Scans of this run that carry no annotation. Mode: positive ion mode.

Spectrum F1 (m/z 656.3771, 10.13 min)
140.108,0.067|297.315,0.045|298.312,0.047|315.194,0.328|316.198,0.106|317.202,0.064|338.314,0.045|347.231,0.044|358.307,0.060|364.168,0.064|380.298,0.050|399.240,0.058|517.271,0.090|519.263,0.053|653.294,0.040|653.505,0.043|654.385,0.041|656.371,1.000

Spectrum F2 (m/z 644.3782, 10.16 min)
121.098,0.260|123.081,0.194|140.106,1.000|158.119,0.184|301.213,0.409|302.212,0.240|303.233,0.194|335.291,0.322|337.308,0.234|356.193,0.308|358.307,0.184|365.300,0.192|396.190,0.417|398.187,0.267|565.160,0.370|567.153,0.186|641.408,0.205|642.174,0.205

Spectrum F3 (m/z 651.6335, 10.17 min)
140.106,0.053|335.292,0.065|336.296,0.040|337.308,1.000|338.312,0.289|339.312,0.054|548.274,0.031

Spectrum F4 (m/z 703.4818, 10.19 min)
107.084,0.063|140.107,0.063|335.220,0.167|336.224,0.077|365.297,0.100|374.198,0.070|380.297,0.084|389.184,0.067|391.187,0.076|391.240,0.138|392.246,0.082|393.294,0.059|421.307,0.076|700.393,0.106|701.383,0.076|701.428,0.106|701.521,0.076|703.472,1.000

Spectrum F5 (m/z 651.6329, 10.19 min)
315.194,0.103|335.292,0.069|337.308,1.000|338.313,0.193|339.289,0.039|517.272,0.082|649.475,0.041

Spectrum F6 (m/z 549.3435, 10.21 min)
109.100,0.136|239.242,0.103|265.068,0.225|313.207,0.109|325.080,0.135|377.190,0.150|421.231,0.115|476.214,0.123|477.219,0.166|489.223,0.097|489.320,0.177|521.267,0.102|546.375,0.139|546.420,0.237|547.225,0.246|547.292,0.129|547.367,0.201|549.338,1.000

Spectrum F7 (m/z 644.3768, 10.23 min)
133.085,0.057|140.106,0.099|145.103,0.074|173.133,0.085|188.848,0.050|307.191,0.056|335.296,0.059|342.183,0.055|396.192,0.282|397.195,0.108|398.188,0.173|581.391,0.051|641.421,0.077|642.357,0.087|642.419,0.116|642.435,0.177|642.505,0.078|644.369,1.000

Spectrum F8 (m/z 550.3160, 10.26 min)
173.138,0.054|321.211,0.042|448.224,0.050|449.236,0.040|461.201,0.132|476.221,0.146|477.261,0.181|493.225,0.059|503.239,0.161|504.250,0.060|505.253,0.143|506.254,0.045|521.255,0.104|522.256,0.048|547.383,0.050|547.449,0.048|548.311,1.000|550.310,0.400

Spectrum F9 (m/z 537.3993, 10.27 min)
149.133,0.072|257.253,0.076|354.273,0.084|434.240,0.085|435.250,0.089|447.217,0.086|448.267,0.074|501.224,0.074|502.236,0.072|507.271,0.099|508.282,0.076|516.252,0.117|517.249,0.189|534.257,0.329|534.383,0.239|535.266,0.708|535.389,0.156|537.393,1.000

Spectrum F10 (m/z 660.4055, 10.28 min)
125.063,0.057|140.107,0.170|162.085,0.087|266.159,0.057|301.210,0.068|315.188,0.120|319.226,0.067|331.325,0.062|339.177,0.082|364.167,0.229|377.237,0.059|382.175,0.088|383.179,0.091|398.204,0.072|504.290,0.061|657.368,0.177|658.380,0.568|660.400,1.000

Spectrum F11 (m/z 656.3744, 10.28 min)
109.100,0.163|140.104,0.237|155.111,0.116|299.199,0.121|306.208,0.109|315.193,0.222|346.309,0.126|364.171,0.178|366.156,0.102|371.230,0.125|376.208,0.109|382.176,0.220|399.191,0.109|653.299,0.138|653.466,0.155|654.299,0.115|654.437,0.152|656.367,1.000

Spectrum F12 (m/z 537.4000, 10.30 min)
245.117,0.048|247.132,0.050|265.252,0.053|433.203,0.078|435.258,0.134|447.217,0.119|448.218,0.054|463.284,0.066|464.300,0.047|507.272,0.158|516.244,0.087|521.397,0.048|522.406,0.053|534.257,0.163|534.383,0.097|535.269,0.600|535.341,0.069|537.395,1.000

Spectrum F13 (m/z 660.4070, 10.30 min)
109.101,0.120|234.158,0.085|237.122,0.122|283.202,0.103|301.213,0.088|305.184,0.097|319.231,0.108|346.313,0.130|353.299,0.094|355.254,0.097|364.168,0.089|377.305,0.090|519.271,0.145|587.251,0.101|642.384,0.087|657.371,0.167|658.381,0.406|660.404,1.000

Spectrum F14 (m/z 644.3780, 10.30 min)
107.084,0.130|110.885,0.130|128.065,0.155|140.108,1.000|213.136,0.130|265.128,0.128|303.238,0.137|324.318,0.225|363.173,0.128|365.293,0.146|374.211,0.157|396.192,0.640|397.191,0.148|398.187,0.403|481.255,0.168|629.430,0.228|641.412,0.185|642.426,0.364

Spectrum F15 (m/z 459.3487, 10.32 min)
137.059,0.044|146.106,0.071|151.075,0.047|152.986,0.061|159.125,0.074|163.147,0.044|166.052,0.077|179.099,0.055|403.355,0.083|422.306,0.056|439.357,0.058|445.369,0.044|456.272,0.058|456.353,0.125|457.302,0.108|457.364,0.099|459.345,1.000

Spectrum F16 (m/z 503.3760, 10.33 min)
61.991,0.086|105.068,0.112|149.064,0.074|149.094,0.110|207.097,0.112|208.062,0.116|233.154,0.078|235.106,0.141|261.113,0.077|301.215,0.079|364.301,0.078|465.329,0.063|500.233,0.078|500.339,0.113|500.393,0.109|501.282,0.153|501.350,0.229|503.372,1.000

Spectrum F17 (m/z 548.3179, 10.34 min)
135.080,0.023|140.108,0.030|162.089,0.053|225.076,0.023|322.169,0.022|364.164,0.044|366.165,0.022|409.208,0.028|437.222,0.023|443.346,0.022|477.262,0.050|503.250,0.033|505.253,0.053|506.268,0.022|545.420,0.024|546.373,0.028|546.490,0.023|548.313,1.000

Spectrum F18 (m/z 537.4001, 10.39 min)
109.102,0.078|140.108,1.000|141.109,0.131|147.110,0.078|243.060,0.075|243.085,0.075|247.243,0.061|282.142,0.098|342.183,0.253|372.166,0.089|425.267,0.079|479.349,0.077|495.409,0.081|504.543,0.075|522.391,0.061|523.266,0.078|535.294,0.087|537.394,0.661

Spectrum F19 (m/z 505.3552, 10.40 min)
223.104,0.094|235.094,0.101|381.299,0.081|478.270,0.081|498.855,0.083|502.402,0.052|503.368,0.497|505.348,1.000

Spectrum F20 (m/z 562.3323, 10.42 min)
107.086,0.143|420.228,0.456|459.268,0.190|492.226,0.157|493.232,0.178|493.260,0.176|503.246,0.461|504.239,0.140|506.218,0.183|521.254,0.249|522.248,0.221|529.513,0.143|537.252,0.385|547.235,0.154|559.387,0.143|560.366,0.166|560.508,0.230|562.330,1.000

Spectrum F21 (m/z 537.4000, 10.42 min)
71.000,0.075|98.063,0.053|123.081,0.111|140.107,1.000|141.113,0.108|173.089,0.082|223.151,0.066|306.204,0.095|307.216,0.087|324.221,0.062|325.208,0.052|342.179,0.225|360.195,0.099|521.388,0.074|523.370,0.065|534.375,0.182|535.325,0.099|535.368,0.100

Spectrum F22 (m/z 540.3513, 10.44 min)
95.086,0.054|105.066,0.048|107.082,0.053|123.082,0.090|124.085,0.047|140.106,1.000|141.111,0.220|159.130,0.042|168.119,0.039|187.073,0.044|342.179,0.101|343.180,0.040|344.176,0.068|360.198,0.121|537.391,0.210|538.340,0.070|538.392,0.169|540.344,0.045

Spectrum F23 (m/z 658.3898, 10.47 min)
140.107,0.255|149.100,0.074|163.118,0.075|312.003,0.078|315.193,0.104|317.208,0.350|328.227,0.078|360.194,0.101|364.171,0.126|365.179,0.115|387.707,0.078|398.184,0.087|519.276,0.149|642.353,0.086|655.406,0.115|655.428,0.106|656.366,0.365|658.381,1.000

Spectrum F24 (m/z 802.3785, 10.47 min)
164.072,0.108|173.045,0.045|187.065,0.040|217.070,0.076|218.074,0.088|230.075,0.051|246.090,0.067|275.111,0.075|303.227,0.096|358.292,0.048|362.158,0.078|362.200,0.064|421.368,0.059|472.328,0.048|605.292,0.064|798.502,0.060|802.370,1.000

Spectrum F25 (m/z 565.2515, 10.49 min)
420.232,0.118|421.235,0.096|463.178,0.031|475.249,0.035|477.191,0.036|477.259,0.027|492.214,0.077|493.258,0.069|503.243,0.284|504.245,0.091|505.233,0.040|521.256,0.178|522.258,0.072|537.251,0.088|538.254,0.045|562.328,0.111|563.331,0.063|565.245,1.000

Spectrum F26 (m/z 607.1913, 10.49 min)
436.110,0.132|437.113,0.090|463.142,0.408|464.143,0.198|465.147,0.270|466.146,0.111|467.143,0.108|478.131,0.085|491.132,0.143|492.148,0.146|493.131,0.212|536.177,0.086|547.166,0.091|579.198,0.160|580.179,0.095|581.190,0.099|605.413,0.109|607.184,1.000

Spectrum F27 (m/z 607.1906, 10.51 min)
438.108,0.139|463.143,0.729|464.145,0.100|465.146,0.261|466.153,0.109|491.136,0.393|492.134,0.202|493.134,0.108|547.164,0.103|549.159,0.088|550.155,0.139|551.200,0.134|552.198,0.095|578.137,0.101|578.188,0.149|579.190,0.294|581.179,0.233|607.183,1.000

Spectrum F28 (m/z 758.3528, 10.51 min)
173.046,0.103|188.073,0.049|217.065,0.037|230.078,0.048|231.089,0.044|290.095,0.060|309.162,0.035|320.150,0.044|338.229,0.042|391.307,0.062|443.201,0.048|462.197,0.038|475.327,0.045|596.406,0.045|610.225,0.037|667.280,0.061|755.606,0.042|758.346,1.000

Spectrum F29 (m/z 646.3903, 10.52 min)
140.107,0.324|158.114,0.244|190.144,0.149|191.105,0.198|374.197,0.327|380.188,0.152|396.195,1.000|398.194,0.439|584.389,0.158|627.416,0.139|629.431,0.234|632.406,0.152|643.417,0.149|643.447,0.505|644.411,0.700

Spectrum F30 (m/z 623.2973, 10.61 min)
459.218,0.083|476.220,0.084|477.228,0.094|499.211,0.098|503.244,0.144|535.269,0.261|536.273,0.115|545.256,1.000|546.258,0.532|547.262,0.105|563.265,0.094|564.272,0.276|565.275,0.077|573.251,0.507|574.253,0.218|591.260,0.120|605.276,0.424|606.278,0.147

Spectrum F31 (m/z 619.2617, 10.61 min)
421.239,0.064|459.215,0.082|476.221,0.061|477.228,0.070|485.231,0.076|486.203,0.081|499.211,0.068|503.242,0.140|504.246,0.071|535.268,0.187|545.254,1.000|546.256,0.165|564.270,0.174|573.248,0.399|574.252,0.064|591.256,0.082|605.273,0.298|619.254,0.074

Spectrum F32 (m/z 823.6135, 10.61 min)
390.300,0.052|450.272,0.049|527.352,0.048|820.485,0.065|820.566,0.057|821.358,0.045|821.541,0.048|821.625,0.056|823.603,1.000

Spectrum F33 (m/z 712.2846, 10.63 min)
140.111,0.041|255.239,0.042|307.137,0.034|322.161,0.036|356.190,0.055|357.196,0.055|378.177,0.040|381.187,0.050|396.191,0.308|397.192,0.099|398.188,0.102|399.190,0.036|597.377,0.040|636.238,0.040|709.456,0.047|710.279,0.447|710.437,0.039|712.276,1.000

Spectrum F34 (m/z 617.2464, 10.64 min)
140.105,0.252|141.111,0.117|251.135,0.142|462.245,0.113|483.224,0.110|485.230,0.114|498.200,0.129|499.207,0.121|500.229,0.122|501.218,0.103|526.181,0.134|535.271,0.186|545.251,0.317|559.223,0.108|605.276,0.161|615.353,0.131|615.412,0.163|617.239,1.000

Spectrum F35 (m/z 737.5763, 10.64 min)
154.107,0.055|164.071,0.190|165.073,0.067|181.052,0.044|253.075,0.061|307.164,0.044|317.142,0.060|396.188,0.074|433.202,0.047|488.419,0.038|574.253,0.077|616.401,0.056|617.321,0.060|646.317,0.058|733.448,0.048|734.478,0.105|735.492,0.050|737.570,1.000

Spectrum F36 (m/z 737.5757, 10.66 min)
140.109,0.029|164.074,0.029|181.102,0.029|199.152,0.050|253.075,0.027|271.216,0.045|288.147,0.029|369.236,0.034|376.206,0.037|394.219,0.038|396.191,0.040|617.319,0.047|719.495,0.030|734.461,0.063|734.543,0.050|735.459,0.038|735.506,0.038|737.568,1.000

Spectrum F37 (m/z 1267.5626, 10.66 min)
623.292,0.094|624.288,0.048|645.267,1.000|646.269,0.434|646.379,0.067|647.270,0.169

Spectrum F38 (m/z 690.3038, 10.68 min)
121.102,0.125|131.084,0.190|140.104,0.485|155.107,0.186|158.116,0.206|172.130,0.125|190.144,0.230|342.180,0.131|356.196,0.257|357.205,0.116|358.190,0.145|374.209,1.000|375.214,0.197|376.203,0.198|393.226,0.145|396.181,0.123|688.297,0.299|690.297,0.477

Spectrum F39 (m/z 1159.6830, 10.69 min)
517.378,0.069|605.275,0.049|614.326,0.051|623.285,0.241|624.286,0.063|625.306,0.063|645.266,1.000|646.269,0.484|647.266,0.108|648.284,0.072|649.414,0.049|712.268,0.120|714.286,0.047

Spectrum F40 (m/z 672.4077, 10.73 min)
140.105,0.054|144.058,0.028|155.109,0.030|190.143,0.041|294.122,0.030|322.154,0.051|364.206,0.042|375.242,0.029|378.184,0.029|396.190,0.531|397.194,0.094|398.189,0.186|549.337,0.028|600.355,0.029|669.425,0.028|669.493,0.043|670.410,0.073|672.399,1.000

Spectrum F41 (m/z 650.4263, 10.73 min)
112.109,0.233|123.079,0.173|140.107,0.424|149.097,0.175|155.106,0.132|158.116,0.551|159.120,0.172|172.132,0.395|356.195,0.275|374.207,0.748|375.214,0.323|376.204,0.406|377.214,0.156|392.216,0.186|647.383,0.211|648.380,0.234|648.484,0.139|650.417,1.000

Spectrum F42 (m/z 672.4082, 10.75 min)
378.177,0.037|396.191,0.691|397.195,0.123|398.189,0.187|399.189,0.040|672.400,1.000

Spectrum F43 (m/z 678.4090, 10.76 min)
140.109,0.053|167.895,0.046|324.149,0.041|381.176,0.042|392.236,0.040|396.189,0.160|397.196,0.045|398.188,0.392|399.190,0.241|400.194,0.161|441.300,0.044|602.387,0.039|662.248,0.046|666.185,0.047|674.401,0.392|675.290,0.060|675.402,1.000|676.396,0.549

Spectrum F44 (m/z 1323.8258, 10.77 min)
672.401,1.000|673.402,0.427|674.399,0.416|675.402,0.145|676.400,0.052

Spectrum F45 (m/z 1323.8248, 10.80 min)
672.401,1.000|673.404,0.458|674.399,0.476|675.401,0.187|676.405,0.039

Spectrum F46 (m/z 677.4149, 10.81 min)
396.193,0.076|397.194,0.061|398.190,0.340|399.192,0.100|673.403,0.229|674.400,1.000|675.402,0.516|677.411,0.033

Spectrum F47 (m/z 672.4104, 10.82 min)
378.180,0.021|396.194,0.455|397.196,0.145|398.190,0.198|399.193,0.031|598.366,0.015|672.401,1.000

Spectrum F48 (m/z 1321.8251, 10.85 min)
672.402,1.000|673.404,0.349|674.400,0.393|675.404,0.096

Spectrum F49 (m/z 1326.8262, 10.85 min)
672.401,1.000|673.405,0.543|674.400,0.644|675.401,0.231|676.404,0.052

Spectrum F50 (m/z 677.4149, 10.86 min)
396.190,0.071|397.194,0.104|398.189,0.375|399.192,0.140|673.403,0.199|674.400,1.000|675.403,0.618|677.409,0.032

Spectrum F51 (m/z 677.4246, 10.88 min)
147.122,0.041|362.242,0.033|375.212,0.032|396.194,0.057|397.198,0.052|398.190,0.274|399.189,0.119|400.194,0.037|505.268,0.032|673.406,0.140|674.400,1.000|675.402,0.377|677.420,0.095

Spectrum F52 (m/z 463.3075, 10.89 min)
105.068,0.063|106.075,0.113|121.064,0.067|143.056,0.056|149.062,0.092|151.084,0.089|152.078,0.061|175.106,0.063|311.284,0.084|352.183,0.068|361.335,0.110|402.318,0.061|427.795,0.084|429.362,0.068|445.372,0.061|447.422,0.089|461.310,0.091|463.304,1.000

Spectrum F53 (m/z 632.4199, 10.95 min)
140.108,0.402|193.117,0.176|372.107,0.271|382.174,0.178|459.209,0.290|473.234,0.239|476.251,0.207|503.232,0.202|513.221,0.194|531.239,0.186|559.274,1.000|573.383,0.229|577.333,0.176|587.266,0.590|619.284,0.487|629.394,0.215|629.437,0.215|632.416,0.686

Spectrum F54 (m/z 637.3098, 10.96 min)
422.245,0.090|459.216,0.096|473.233,0.119|477.233,0.072|485.236,0.063|503.247,0.089|531.237,0.064|545.255,0.183|549.286,0.098|559.271,1.000|560.273,0.404|561.278,0.146|587.265,0.204|588.266,0.131|591.290,0.064|619.289,0.267|620.296,0.106|637.302,0.953

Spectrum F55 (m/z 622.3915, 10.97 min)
140.107,0.053|150.109,0.027|263.195,0.026|322.160,0.028|380.168,0.033|396.192,0.442|397.196,0.126|397.239,0.024|398.189,0.117|399.191,0.036|526.575,0.024|548.354,0.034|587.432,0.032|605.441,0.024|619.426,0.052|619.581,0.030|620.413,0.028|622.385,1.000

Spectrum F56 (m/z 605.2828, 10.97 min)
107.084,0.055|121.098,0.057|126.088,0.049|140.107,0.165|241.200,0.044|376.204,0.089|378.204,0.039|487.247,0.048|488.256,0.043|518.239,0.043|532.257,0.055|545.256,0.147|546.257,0.153|547.265,0.056|602.404,0.079|603.416,0.077|603.535,0.042|605.275,1.000

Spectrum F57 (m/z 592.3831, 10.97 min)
123.082,0.139|140.107,1.000|141.108,0.218|159.115,0.129|165.093,0.149|181.089,0.102|233.189,0.097|251.196,0.117|303.207,0.085|306.207,0.096|311.291,0.115|342.184,0.154|343.189,0.114|344.177,0.092|360.195,0.136|361.203,0.116|590.423,0.173|592.386,0.189

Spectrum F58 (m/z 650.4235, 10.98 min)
140.106,0.136|374.209,0.090|396.192,0.451|397.197,0.095|398.185,0.100|479.240,0.097|480.250,0.077|520.228,0.076|551.263,0.096|561.248,0.079|566.290,0.229|577.234,0.085|593.274,0.107|619.357,0.070|638.268,0.079|647.390,0.087|647.440,0.079|648.400,1.000

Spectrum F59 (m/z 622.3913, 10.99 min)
123.106,0.034|126.092,0.035|140.106,0.100|158.119,0.050|172.136,0.036|191.107,0.034|293.206,0.034|330.396,0.034|356.194,0.047|374.207,0.092|396.190,0.273|397.197,0.049|398.189,0.117|399.191,0.070|472.222,0.036|587.427,0.049|619.426,0.063|622.385,1.000

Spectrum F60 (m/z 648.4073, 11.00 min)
195.094,0.044|322.155,0.039|326.338,0.046|396.191,0.386|397.195,0.204|398.189,0.133|479.264,0.046|551.277,0.034|564.273,0.057|566.287,0.037|588.242,0.034|592.381,0.036|631.391,0.034|632.409,0.034|645.439,0.089|646.382,0.035|646.459,0.044|648.399,1.000

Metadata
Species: Cyanobacteria
Acquired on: maXis
Preparation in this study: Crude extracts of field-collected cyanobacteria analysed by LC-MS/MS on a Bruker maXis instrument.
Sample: material: field-collected marine cyanobacteria crude extract; method: maXis LC-MS/MS
Title: Marine Cyanobacteria of Panamanian and Red Sea Origin
Tags: cyanobacteria
Repository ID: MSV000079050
